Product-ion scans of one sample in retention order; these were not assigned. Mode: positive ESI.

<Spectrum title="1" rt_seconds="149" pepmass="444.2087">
<mz_array>120.0600 131.0964 136.0528 173.0994 196.1125 197.0964 199.1477 200.0700 201.0906 203.0699 203.1051 208.0629 214.1202 215.1048 225.0866 229.1187 242.1103 313.1353</mz_array>
<intensity_array>30 66 51 24 32 56 24 42 36 19 19 33 39 21 43 21 100 42</intensity_array>
</Spectrum>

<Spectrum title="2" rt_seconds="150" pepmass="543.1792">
<mz_array>110.0532 136.0530 143.0935 169.0683 171.0845 173.0989 187.0761 195.0572 197.0982 201.0893 229.0821 279.0876 280.0908 286.0923 336.1492 439.0877 510.1112 511.1122</mz_array>
<intensity_array>33 9 9 7 10 7 7 11 8 13 9 100 19 12 15 14 8 7</intensity_array>
</Spectrum>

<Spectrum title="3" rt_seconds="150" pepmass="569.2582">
<mz_array>142.0445 167.0260 175.0990 181.0760 184.0504 195.0179 201.0750 212.0424 229.0675 230.0701 255.1163 266.0829 272.1412 283.1082 295.1061 311.0992 328.1242 338.0456</mz_array>
<intensity_array>8 7 8 8 37 13 14 31 100 8 29 8 23 10 9 12 39 14</intensity_array>
</Spectrum>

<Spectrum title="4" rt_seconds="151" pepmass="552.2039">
<mz_array>102.0430 132.0874 136.0602 197.1060 202.0630 219.0879 243.1061 246.0961 247.0803 248.0826 264.1045 274.0875 275.0722 292.0965 293.0814 403.1148 421.1242 534.1951</mz_array>
<intensity_array>13 8 54 26 21 12 35 62 100 18 50 29 17 14 9 15 15 21</intensity_array>
</Spectrum>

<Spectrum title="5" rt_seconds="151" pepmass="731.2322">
<mz_array>110.0582 159.0728 218.0882 230.0876 279.1016 288.1009 296.1174 298.0853 306.0854 316.0929 319.1250 324.1083 325.1112 415.1512 435.1284 453.1372 454.1390 731.2311</mz_array>
<intensity_array>36 17 17 37 53 26 74 21 70 47 39 100 21 17 54 63 19 53</intensity_array>
</Spectrum>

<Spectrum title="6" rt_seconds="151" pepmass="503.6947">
<mz_array>110.0578 120.0669 133.0456 141.0866 156.0588 157.0802 157.1150 173.1091 187.0505 187.0861 201.0997 203.0812 215.1152 229.0932 235.0891 243.1043 253.1024 302.1164</mz_array>
<intensity_array>24 81 52 22 25 24 26 43 25 33 100 35 25 45 22 31 53 31</intensity_array>
</Spectrum>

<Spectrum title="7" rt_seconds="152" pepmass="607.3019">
<mz_array>116.0552 169.1115 173.1053 197.1030 198.1056 201.0966 213.0959 214.0983 217.0897 296.1587 297.1609 367.2221 395.2138 396.2157</mz_array>
<intensity_array>4 33 7 74 7 5 100 11 7 78 12 10 28 6</intensity_array>
</Spectrum>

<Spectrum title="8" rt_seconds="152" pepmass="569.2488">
<mz_array>175.0953 181.0739 184.0478 186.0990 196.1191 197.1017 199.0813 201.0720 212.0388 214.1264 217.0902 224.1096 229.0632 242.1185 255.1119 272.1363 295.1019 328.1185</mz_array>
<intensity_array>15 15 51 13 13 18 13 24 43 28 33 12 100 25 45 28 12 38</intensity_array>
</Spectrum>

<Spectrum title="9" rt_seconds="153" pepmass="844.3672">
<mz_array>199.1542 216.0691 227.1455 229.0877 315.1255 326.2007 330.1230 345.0955 390.1468 425.1849 444.1500 455.2263 543.2061 556.2598 670.2883 769.3430 770.3463 844.3660</mz_array>
<intensity_array>43 28 100 27 16 30 16 19 18 17 32 32 15 20 22 44 15 42</intensity_array>
</Spectrum>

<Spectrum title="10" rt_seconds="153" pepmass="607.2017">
<mz_array>130.0396 132.0544 159.0604 169.1003 170.0263 175.0845 187.0499 197.0897 200.1043 213.0818 217.0755 227.1095 255.0979 272.1211 273.1239 296.1388 385.1799 395.1879</mz_array>
<intensity_array>25 14 67 27 27 13 19 64 27 74 20 14 54 100 14 64 13 18</intensity_array>
</Spectrum>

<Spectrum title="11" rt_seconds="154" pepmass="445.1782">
<mz_array>127.0613 142.0581 169.0633 187.0709 188.0732 215.0602 231.1250</mz_array>
<intensity_array>4 11 5 100 7 25 18</intensity_array>
</Spectrum>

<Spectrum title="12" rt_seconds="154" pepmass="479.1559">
<mz_array>118.0629 120.0574 121.0601 129.0764 173.0577 187.0707 201.0678 201.0807 215.0609 219.1060 220.1083 233.0671 247.0954 260.1469 362.0995 472.1836</mz_array>
<intensity_array>5 100 7 6 5 16 5 5 8 68 8 17 11 4 5 5</intensity_array>
</Spectrum>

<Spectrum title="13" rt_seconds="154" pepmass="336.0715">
<mz_array>104.0321 118.0417 130.0390 132.0546 144.0525 146.0309 159.0603 170.0263 188.0336 189.0362 205.0563</mz_array>
<intensity_array>6 6 6 4 10 41 12 5 100 11 12</intensity_array>
</Spectrum>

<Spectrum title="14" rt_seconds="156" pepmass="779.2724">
<mz_array>129.0781 136.0500 155.0521 200.0658 201.0491 216.0574 218.0723 240.0527 249.1129 250.1160 273.0682 277.1031 328.1003 341.1187 378.1334 454.1821 582.2153 779.2701</mz_array>
<intensity_array>18 75 16 41 54 21 41 18 100 18 18 55 16 54 16 19 18 25</intensity_array>
</Spectrum>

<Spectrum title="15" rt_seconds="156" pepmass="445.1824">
<mz_array>110.0496 120.0588 127.0633 129.0767 136.0501 142.0590 156.0476 157.1027 159.0606 169.0660 173.0958 187.0726 188.0762 199.1431 201.0839 215.0619 215.0986 231.1266</mz_array>
<intensity_array>8 9 6 6 6 14 7 8 6 10 9 100 9 18 11 32 11 20</intensity_array>
</Spectrum>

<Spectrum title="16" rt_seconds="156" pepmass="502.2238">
<mz_array>155.0871 159.0450 171.0787 173.0938 183.0758 201.0830 212.0977 226.1095 228.0890 231.1240 240.0858 254.0994 255.1019 272.1063 325.1584 343.1656 353.1479 371.1539</mz_array>
<intensity_array>28 15 60 69 13 28 36 23 12 33 27 100 14 71 54 18 24 16</intensity_array>
</Spectrum>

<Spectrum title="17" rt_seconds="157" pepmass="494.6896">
<mz_array>128.0813 129.0764 136.0484 173.0938 174.0964 195.0736 197.0889 201.0833 203.0983 226.0726 231.0521 242.1012 244.0806 313.1251 327.1008 345.1080 440.1606 458.1690</mz_array>
<intensity_array>5 32 5 100 9 5 7 17 5 9 8 7 10 4 7 11 7 11</intensity_array>
</Spectrum>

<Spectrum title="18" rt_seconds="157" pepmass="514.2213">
<mz_array>157.1021 183.1114 185.0915 187.0704 187.1062 188.0735 197.0888 199.0679 201.0836 211.1009 215.0947 217.0754 218.0780 227.0566 233.1037 268.1118 310.1489 330.1360</mz_array>
<intensity_array>18 4 26 66 8 7 14 6 5 6 8 100 10 5 8 6 6 6</intensity_array>
</Spectrum>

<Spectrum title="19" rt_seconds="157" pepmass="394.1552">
<mz_array>119.0249 120.0566 136.0484 137.0508 231.1238 235.0969</mz_array>
<intensity_array>5 10 100 9 5 20</intensity_array>
</Spectrum>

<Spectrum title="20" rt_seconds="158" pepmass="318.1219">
<mz_array>117.0352 130.0406 132.0561 133.0589 142.0383 144.0535 159.0620 160.0646 170.0280 188.0351 301.0971</mz_array>
<intensity_array>5 17 48 5 16 33 100 10 20 4 5</intensity_array>
</Spectrum>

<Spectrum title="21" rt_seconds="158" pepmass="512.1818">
<mz_array>110.0502 132.0763 136.0498 137.0522 187.0725 191.0489 217.0772 219.0384 223.0660 231.1263 252.0619 267.0582 295.1094 324.0694 409.1414 437.1320 438.0905 506.1408</mz_array>
<intensity_array>48 20 100 11 15 14 15 12 39 11 25 11 18 18 17 17 18 13</intensity_array>
</Spectrum>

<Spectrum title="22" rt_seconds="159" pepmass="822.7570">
<mz_array>157.1036 185.0932 216.0569 226.0395 226.0759 233.1058 235.0740 243.0881 244.0466 314.1118 383.1208 400.1431 428.1310 469.1307 609.1895 609.6946 758.2392 822.7568</mz_array>
<intensity_array>99 100 15 19 37 15 14 17 27 44 15 17 33 13 26 17 32 24</intensity_array>
</Spectrum>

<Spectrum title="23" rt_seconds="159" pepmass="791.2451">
<mz_array>120.0579 165.0710 216.0564 227.0595 244.0472 276.0818 329.1195 333.0920 357.1095 358.1285 359.1302 434.1217 456.1593 539.1809 557.1876 652.2437 789.2863 791.2454</mz_array>
<intensity_array>20 12 20 32 92 34 13 14 100 100 19 18 33 13 20 16 11 19</intensity_array>
</Spectrum>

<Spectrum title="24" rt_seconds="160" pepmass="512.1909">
<mz_array>110.0520 120.0598 132.0799 136.0523 146.0381 156.0502 183.0821 187.0750 191.0525 201.0877 215.1009 223.0697 231.1330 252.0650 295.1147 324.0746 409.1500 437.1409</mz_array>
<intensity_array>46 11 15 100 13 14 10 18 12 13 11 46 12 31 17 10 16 22</intensity_array>
</Spectrum>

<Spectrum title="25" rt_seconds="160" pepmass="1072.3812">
<mz_array>204.0520 287.0861 343.1067 400.1517 457.1609 572.1717 584.2018 625.1854 626.1864 643.1948 644.1984 742.2459 743.2471 870.2857 871.2924 983.3484 984.3530 1072.3813</mz_array>
<intensity_array>28 55 24 34 22 27 33 24 23 71 34 85 30 66 26 60 25 100</intensity_array>
</Spectrum>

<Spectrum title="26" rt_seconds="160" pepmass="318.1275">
<mz_array>117.0373 120.0595 130.0427 132.0576 133.0616 142.0409 143.0936 144.0559 144.0955 146.0352 146.0924 157.1078 159.0646 160.0667 170.0314 171.0850 188.0368 301.1021</mz_array>
<intensity_array>7 5 21 54 8 12 25 29 5 6 20 5 100 11 28 6 12 8</intensity_array>
</Spectrum>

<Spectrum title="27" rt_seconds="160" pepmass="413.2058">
<mz_array>157.1069 183.1181 229.1160 230.1187</mz_array>
<intensity_array>18 4 100 11</intensity_array>
</Spectrum>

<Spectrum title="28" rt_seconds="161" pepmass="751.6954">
<mz_array>120.0601 187.1133 188.1160 215.1036 216.1062 231.0748 245.0723 248.0981 251.0110 259.0648 276.0884 316.1346 332.0899 352.0412 373.0889 585.1270 585.6274 651.1044</mz_array>
<intensity_array>10 100 10 68 9 16 41 15 8 7 8 22 8 5 15 8 6 6</intensity_array>
</Spectrum>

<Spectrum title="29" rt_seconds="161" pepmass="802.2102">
<mz_array>120.0603 187.1132 188.1158 199.0736 215.1034 216.1059 227.0652 230.0880 231.0732 248.0983 251.0115 259.0640 276.0873 316.1347 346.1035 373.0887 390.1112 635.6416</mz_array>
<intensity_array>7 100 9 7 80 11 8 5 17 15 7 6 7 23 20 13 7 8</intensity_array>
</Spectrum>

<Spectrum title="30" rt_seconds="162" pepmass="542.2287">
<mz_array>173.0630 183.0460 201.0538 229.1172 230.1194</mz_array>
<intensity_array>15 4 19 100 11</intensity_array>
</Spectrum>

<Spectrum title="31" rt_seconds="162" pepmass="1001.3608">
<mz_array>229.1182 245.0719 260.1184 287.0883 400.1503 456.1747 572.1730 625.1912 643.1967 715.2784 724.2424 742.2501 743.2523 759.2819 770.2584 771.2571 870.2879 1001.3599</mz_array>
<intensity_array>28 82 25 58 37 27 34 26 70 25 29 90 45 32 36 46 25 100</intensity_array>
</Spectrum>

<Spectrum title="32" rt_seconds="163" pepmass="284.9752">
<mz_array>92.0345 108.0271 109.0299 129.9951 131.9914 155.9862 156.9885</mz_array>
<intensity_array>18 100 5 14 4 81 5</intensity_array>
</Spectrum>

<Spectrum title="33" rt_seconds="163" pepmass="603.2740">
<mz_array>143.0943 159.0656 171.0485 171.0849 173.1000 189.0560 201.0905 242.0744 245.1455 254.1087 259.0506 272.1162 284.1140 301.1064 323.1191 341.1267 359.1339 454.1925</mz_array>
<intensity_array>78 22 26 100 34 20 31 32 27 29 23 30 40 30 52 74 21 28</intensity_array>
</Spectrum>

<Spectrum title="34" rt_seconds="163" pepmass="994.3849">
<mz_array>574.1783 671.2161 672.2184 768.2540 769.2565 770.2576 994.3850</mz_array>
<intensity_array>4 13 5 100 37 9 18</intensity_array>
</Spectrum>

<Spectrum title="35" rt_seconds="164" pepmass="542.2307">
<mz_array>110.0535 120.0611 146.0932 155.0565 155.9859 173.0644 183.0467 183.1194 201.0540 211.1103 229.1180 230.1196 259.1588</mz_array>
<intensity_array>4 5 9 5 5 17 6 4 23 4 100 12 14</intensity_array>
</Spectrum>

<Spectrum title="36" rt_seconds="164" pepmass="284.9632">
<mz_array>92.0302 108.0227 109.0256 129.9900 155.9798 156.9822 157.9756</mz_array>
<intensity_array>19 100 7 17 87 5 4</intensity_array>
</Spectrum>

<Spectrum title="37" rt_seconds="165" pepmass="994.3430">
<mz_array>671.1874 672.1916 768.2210 769.2232 770.2241 994.3411</mz_array>
<intensity_array>13 4 100 36 10 19</intensity_array>
</Spectrum>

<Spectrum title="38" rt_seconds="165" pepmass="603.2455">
<mz_array>143.0885 171.0767 173.0933 185.1258 201.0828 213.0431 213.1151 231.0498 241.0329 242.0634 245.1366 259.0397 260.0420 321.0677 323.1035 340.0802 341.1120 358.0870</mz_array>
<intensity_array>23 23 14 18 29 14 19 42 17 13 25 100 13 13 15 15 14 29</intensity_array>
</Spectrum>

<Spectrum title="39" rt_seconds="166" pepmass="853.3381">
<mz_array>187.1049 215.0947 229.1074 242.0998 257.0703 271.0840 370.1314 382.0927 384.1448 441.1546 495.1545 497.2054 512.1772 513.1781 597.2491 625.2377 626.2391 853.3347</mz_array>
<intensity_array>38 33 43 33 19 30 27 20 28 22 22 21 55 16 21 100 29 21</intensity_array>
</Spectrum>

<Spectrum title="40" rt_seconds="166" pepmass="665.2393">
<mz_array>110.0479 120.0548 178.0965 183.1097 211.1005 223.1090 224.1112 251.0981 252.1018 302.0868 303.0894 346.1523 347.1546 364.1591 365.1615 415.1474 416.1494 665.2388</mz_array>
<intensity_array>21 6 11 6 6 66 8 55 10 52 7 100 19 67 11 22 7 20</intensity_array>
</Spectrum>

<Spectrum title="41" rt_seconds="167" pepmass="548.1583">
<mz_array>120.0551 130.0374 132.0529 144.0507 159.0586 160.0612 170.0246 173.0927 187.0478 203.0603 213.0434 230.0659 260.0855 301.0923 302.0953 318.1151 341.0748 438.1085</mz_array>
<intensity_array>6 7 8 11 100 12 7 6 10 6 12 20 9 30 8 10 9 12</intensity_array>
</Spectrum>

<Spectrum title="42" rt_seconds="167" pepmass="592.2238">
<mz_array>120.0585 121.0606 132.0772 187.0726 188.0752 215.0622 219.1085 220.1108 231.1266 247.0976 248.1007 362.1038 363.1059 433.1633 461.1533</mz_array>
<intensity_array>79 6 4 65 6 30 96 12 7 43 7 100 22 12 7</intensity_array>
</Spectrum>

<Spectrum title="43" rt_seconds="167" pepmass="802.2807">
<mz_array>212.0265 215.0985 229.0506 310.0090 327.0323 344.0562 345.0580 412.1049 429.1284 457.1183 458.1218 523.1174 540.1406 541.1320 558.1471 653.2021 671.2094 802.2784</mz_array>
<intensity_array>9 9 44 6 16 100 13 8 11 26 6 7 19 10 20 12 8 8</intensity_array>
</Spectrum>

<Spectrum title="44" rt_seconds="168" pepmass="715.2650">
<mz_array>157.1038 172.0392 185.0936 201.0855 270.0219 287.0453 288.0468 300.0986 355.0945 358.0688 372.1170 400.1078 426.1182 443.1415 454.1087 471.1325 472.1331 584.1945</mz_array>
<intensity_array>8 17 14 11 10 100 11 8 18 21 17 23 17 15 15 30 8 17</intensity_array>
</Spectrum>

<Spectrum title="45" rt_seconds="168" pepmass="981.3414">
<mz_array>227.0597 355.0944 395.0817 412.1050 523.1167 541.1236 612.1835 622.1663 623.1564 640.1732 641.1754 725.2469 735.2316 736.2178 753.2379 754.2400 755.2410 981.3402</mz_array>
<intensity_array>12 19 12 15 21 19 10 26 16 55 18 15 12 11 100 43 11 57</intensity_array>
</Spectrum>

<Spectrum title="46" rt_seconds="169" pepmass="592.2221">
<mz_array>120.0581 121.0605 132.0762 187.0719 188.0744 215.0618 219.1079 220.1104 231.1261 247.0973 248.1003 362.1027 363.1062 433.1615 461.1500</mz_array>
<intensity_array>100 7 5 66 6 29 92 15 8 47 6 87 18 11 8</intensity_array>
</Spectrum>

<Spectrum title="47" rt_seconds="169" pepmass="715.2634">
<mz_array>157.1037 172.0387 185.0928 201.0853 287.0442 300.0984 355.0948 358.0683 372.1171 400.1060 426.1175 443.1403 454.1097 471.1301 482.1086 556.2035 567.1706 584.1967</mz_array>
<intensity_array>13 24 22 15 100 12 21 20 19 26 16 14 15 32 11 12 11 11</intensity_array>
</Spectrum>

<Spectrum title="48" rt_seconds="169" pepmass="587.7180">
<mz_array>104.0326 120.0579 129.0774 132.0768 187.0714 187.1076 199.1412 201.0841 217.0961 219.1075 228.0911 229.0494 229.1089 245.1398 344.0536 362.1048 440.1666 457.1171</mz_array>
<intensity_array>35 38 38 48 28 25 18 21 41 28 21 25 37 100 45 31 18 27</intensity_array>
</Spectrum>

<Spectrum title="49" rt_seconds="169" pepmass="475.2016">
<mz_array>120.0579 219.1079 229.1122 230.1142</mz_array>
<intensity_array>21 13 100 11</intensity_array>
</Spectrum>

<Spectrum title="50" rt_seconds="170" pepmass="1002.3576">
<mz_array>215.0971 229.0490 344.0538 429.1272 457.1190 544.1328 545.1360 558.1436 639.1877 640.1786 657.1932 658.1971 740.2187 741.2125 758.2230 853.2783 871.2870 1002.3563</mz_array>
<intensity_array>22 23 60 27 27 89 23 23 29 23 59 23 34 22 31 36 23 100</intensity_array>
</Spectrum>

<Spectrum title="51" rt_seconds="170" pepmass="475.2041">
<mz_array>120.0589 219.1088 229.1128 230.1153</mz_array>
<intensity_array>29 12 100 11</intensity_array>
</Spectrum>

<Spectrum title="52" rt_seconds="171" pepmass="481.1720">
<mz_array>110.0507 120.0578 121.0617 136.0500 166.0293 195.0505 212.0767 223.1130 233.1222 251.1035 261.1107 308.1142 314.1017 324.0840 342.0916 344.1384 427.1664 455.1542</mz_array>
<intensity_array>65 100 10 11 19 42 10 14 42 29 19 31 14 19 22 14 11 12</intensity_array>
</Spectrum>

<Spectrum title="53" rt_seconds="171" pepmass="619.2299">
<mz_array>120.0583 157.0679 159.0820 167.0505 177.0687 185.0574 187.0725 202.0459 230.0345 231.1262 233.1208 266.1002 284.1080 371.1000 377.0757 415.1777 416.1796 539.9059</mz_array>
<intensity_array>57 28 20 52 19 61 21 17 58 35 19 66 42 17 59 100 27 42</intensity_array>
</Spectrum>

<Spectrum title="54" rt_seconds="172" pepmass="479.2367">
<mz_array>103.0426 120.0682 121.0712 132.0882 159.0741 162.0740 173.1102 174.1124 183.0934 189.0811 201.1016 207.0911 208.0935 217.0740 235.0828 245.1602 330.1469</mz_array>
<intensity_array>4 100 7 4 4 15 74 6 4 5 19 50 6 25 31 28 10</intensity_array>
</Spectrum>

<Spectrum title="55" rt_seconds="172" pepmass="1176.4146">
<mz_array>512.2155 513.2190 519.1153 633.1462 731.1359 748.1591 749.1598 816.2142 844.2067 845.2142 861.2341 862.2300 915.2386 932.2620 933.2625 1045.3317 1046.3376 1176.4135</mz_array>
<intensity_array>72 30 23 27 36 100 45 23 58 29 54 28 34 90 49 53 39 74</intensity_array>
</Spectrum>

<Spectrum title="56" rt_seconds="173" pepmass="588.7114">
<mz_array>120.0665 132.0878 157.1161 185.1090 199.1606 201.1011 227.1508 229.0943 229.1299 245.1599 247.0799 256.1028 287.0674 288.0676 290.0853 361.1150 434.1058 462.0984</mz_array>
<intensity_array>47 83 77 56 40 63 31 36 50 100 29 37 38 31 52 77 42 37</intensity_array>
</Spectrum>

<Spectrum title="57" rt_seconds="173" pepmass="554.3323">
<mz_array>199.1592 200.1623 227.1513 228.1541 229.1304 230.1331 328.1876</mz_array>
<intensity_array>41 5 41 5 100 12 8</intensity_array>
</Spectrum>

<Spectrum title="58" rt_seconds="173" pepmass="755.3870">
<mz_array>125.0608 147.0647 159.0788 199.1644 227.1573 246.1254 256.1248 257.1275 258.1388 284.1179 285.1198 286.1307 383.1780 384.1799 432.1899 496.2514 529.2359 530.2379</mz_array>
<intensity_array>9 13 6 7 6 22 42 6 6 100 17 5 39 10 5 6 91 26</intensity_array>
</Spectrum>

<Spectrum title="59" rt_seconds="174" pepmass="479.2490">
<mz_array>120.0711 121.0737 132.0914 159.0768 162.0785 173.1145 174.1171 183.0981 189.0877 201.1073 207.0966 208.0986 217.0796 218.0830 235.0890 236.0928 245.1665 330.1532</mz_array>
<intensity_array>100 12 7 6 19 89 9 7 6 21 61 7 32 6 43 6 34 13</intensity_array>
</Spectrum>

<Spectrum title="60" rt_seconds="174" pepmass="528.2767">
<mz_array>188.0560 199.1649 205.0811 302.1283 303.1298</mz_array>
<intensity_array>17 13 26 100 28</intensity_array>
</Spectrum>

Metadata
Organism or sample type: Homo sapiens
Acquired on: maXis
Preparation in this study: C18 reversed-phase LC-MS/MS, positive polarity, maXis instrument.
Clinical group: inflammatory bowel disease
Material: stool
Method: C18 LC-MS/MS, positive mode, maXis
Study: IBD Biobank Stool Samples - C18-LC-MS/MS Positive Polarity
